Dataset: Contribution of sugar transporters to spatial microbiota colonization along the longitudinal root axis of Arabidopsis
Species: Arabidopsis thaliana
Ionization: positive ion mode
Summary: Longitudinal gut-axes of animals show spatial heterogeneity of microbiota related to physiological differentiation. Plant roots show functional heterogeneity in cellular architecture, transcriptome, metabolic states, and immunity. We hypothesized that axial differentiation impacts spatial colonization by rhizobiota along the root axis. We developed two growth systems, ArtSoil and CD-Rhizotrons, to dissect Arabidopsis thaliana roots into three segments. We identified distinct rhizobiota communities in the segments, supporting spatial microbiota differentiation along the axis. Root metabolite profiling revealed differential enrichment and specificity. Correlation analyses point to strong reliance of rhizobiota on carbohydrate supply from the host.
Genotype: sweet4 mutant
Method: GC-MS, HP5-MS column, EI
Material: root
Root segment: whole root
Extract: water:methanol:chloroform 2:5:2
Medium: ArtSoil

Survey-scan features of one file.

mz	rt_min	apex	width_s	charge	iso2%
71.1	6.14	5.8e4	2	-	-
207.0	6.16	2.4e5	1	1	13
295.1	6.16	6.7e4	1	1	19
199.0	6.18	6.5e4	1	1	5
147.1	6.22	4.2e5	2	1	9
117.1	6.22	2.7e5	1	1	5
73.1	6.22	2.6e5	2	1	-
191.1	6.22	7.7e4	1	1	9
190.1	6.22	7.0e4	1	-	-
219.1	6.22	3.0e4	1	1	10
72.1	6.50	1.0e5	2	-	-
201.1	6.62	4.8e4	1	1	5
71.1	6.63	2.9e4	2	-	-
105.0	6.65	4.2e4	1	1	-
187.1	6.67	3.8e4	1	1	6
116.1	6.69	2.2e5	1	1	5
102.1	6.87	8.2e4	1	-	-
169.1	6.88	4.1e4	1	1	-
154.1	6.88	3.7e4	2	-	-
83.1	6.88	3.6e4	1	1	-
97.1	6.88	3.4e4	1	1	7
281.0	6.92	6.1e4	1	1	19
169.1	6.94	3.8e4	1	1	-
154.1	6.94	3.8e4	1	1	-
83.1	6.94	3.7e4	1	-	-
97.1	6.94	3.2e4	1	-	-
84.1	6.99	7.2e4	2	1	-
183.1	6.99	3.6e4	2	-	-
265.1	6.99	5.8e4	2	1	5
226.1	6.99	4.2e4	1	1	5
152.0	7.07	7.1e4	2	1	5
147.1	7.13	2.0e6	2	1	8
73.1	7.13	1.1e6	2	1	10
133.0	7.13	6.8e5	1	-	-
220.1	7.13	5.1e5	1	1	8
235.1	7.13	4.8e5	1	1	9
146.1	7.13	2.8e5	1	-	-
160.0	7.13	1.7e5	1	1	27
86.0	7.13	1.5e5	2	1	15
72.1	7.13	1.3e5	2	-	-
